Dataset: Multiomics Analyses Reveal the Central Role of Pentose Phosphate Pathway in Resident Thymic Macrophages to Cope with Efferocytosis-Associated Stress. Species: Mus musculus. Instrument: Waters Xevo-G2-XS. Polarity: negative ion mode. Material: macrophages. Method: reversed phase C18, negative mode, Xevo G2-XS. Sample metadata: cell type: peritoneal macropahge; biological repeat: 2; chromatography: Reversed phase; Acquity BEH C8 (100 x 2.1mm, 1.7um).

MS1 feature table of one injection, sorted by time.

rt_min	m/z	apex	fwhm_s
0.39	180.840	1.5e3	13
0.62	194.952	1.7e3	7
0.67	191.019	3.1e4	5
0.72	96.962	7.2e4	4
0.87	824.725	1.1e5	5
0.87	652.789	3.1e4	5
0.88	400.867	4.4e5	7
0.88	334.896	2.2e5	7
0.88	162.961	2.0e5	7
0.88	612.797	1.7e5	5
0.88	268.925	1.5e5	6
0.88	228.932	1.5e5	7
0.88	440.860	1.4e5	6
0.88	546.825	9.9e4	5
0.88	930.689	9.7e4	5
0.88	506.833	7.3e4	6
0.88	480.853	4.6e4	5
0.95	341.108	3.6e4	3
1.00	176.843	2.7e3	58
1.03	180.840	2.0e3	29
1.30	272.883	2.2e3	45
1.32	194.952	1.8e3	23
1.33	254.919	2.0e3	45
1.36	95.980	1.8e3	45
1.38	186.112	2.9e3	4
1.48	154.959	6.4e3	138
1.53	194.906	3.0e4	48
1.53	172.961	7.4e3	60
1.53	177.903	3.5e3	45
1.55	250.947	2.3e3	62
1.55	96.978	1.6e3	36
1.60	195.905	4.0e3	51
1.61	196.904	1.9e3	44
1.61	180.841	1.8e3	21
1.65	99.926	1.8e3	29
1.69	232.935	2.3e3	64
1.88	130.087	5.2e3	4
1.91	180.840	1.5e3	4
1.96	201.112	4.2e3	4
2.41	177.056	2.3e4	4
2.41	151.040	5.6e3	5
2.44	177.903	3.3e3	28
2.46	185.028	8.4e4	3
2.72	194.906	3.0e4	60
2.72	116.929	1.8e4	68
2.72	176.844	3.8e3	54
2.74	195.906	3.8e3	51
2.86	99.926	2.5e3	12
2.87	149.995	2.4e3	12
2.89	177.904	3.2e3	7
2.92	180.839	2.9e3	13
2.94	172.961	5.4e3	75
3.04	171.139	1.4e5	3
3.14	311.221	1.2e4	5
3.19	95.981	2.5e3	6
3.20	185.154	2.8e4	4
3.24	176.844	3.7e3	12
3.24	180.840	2.6e3	10
3.26	178.842	6.9e3	70
3.26	146.966	6.5e3	14
3.31	449.150	2.8e6	2
3.32	94.981	9.9e4	85
3.37	199.170	4.0e5	4
3.40	271.227	1.9e4	26
3.40	390.238	9.2e3	5
3.42	270.208	1.2e4	4
3.52	225.186	6.3e4	4
3.52	172.959	4.3e3	18
3.52	176.844	4.1e3	18
3.54	213.186	4.8e4	5
3.55	297.243	9.8e3	8
3.60	180.840	2.8e3	5
3.64	299.259	8.6e3	13
3.70	227.202	1.5e6	3
3.77	256.235	7.8e3	5
3.77	149.995	4.4e3	19
3.82	297.152	3.4e5	6
3.85	265.148	2.3e6	4
3.87	253.217	5.0e5	5
3.90	241.217	5.7e5	3
3.90	146.966	1.3e4	41
3.97	281.247	1.2e4	4
3.99	311.168	1.1e6	6
4.07	256.237	4.8e6	3
4.07	255.360	1.2e6	3
4.14	325.184	1.2e6	8
4.22	281.248	9.7e5	4
4.30	269.249	2.2e6	5
4.30	339.199	7.9e5	5
4.42	325.310	3.8e4	21
4.45	135.971	1.1e4	4
4.51	284.268	4.5e6	4
4.51	283.397	1.0e6	4
4.65	295.263	5.7e4	5
4.68	146.966	1.2e4	13
4.76	339.326	5.2e5	20
4.76	256.235	1.1e4	13
4.82	297.279	2.0e5	6
4.93	256.236	1.6e4	5
4.96	331.410	2.6e4	10
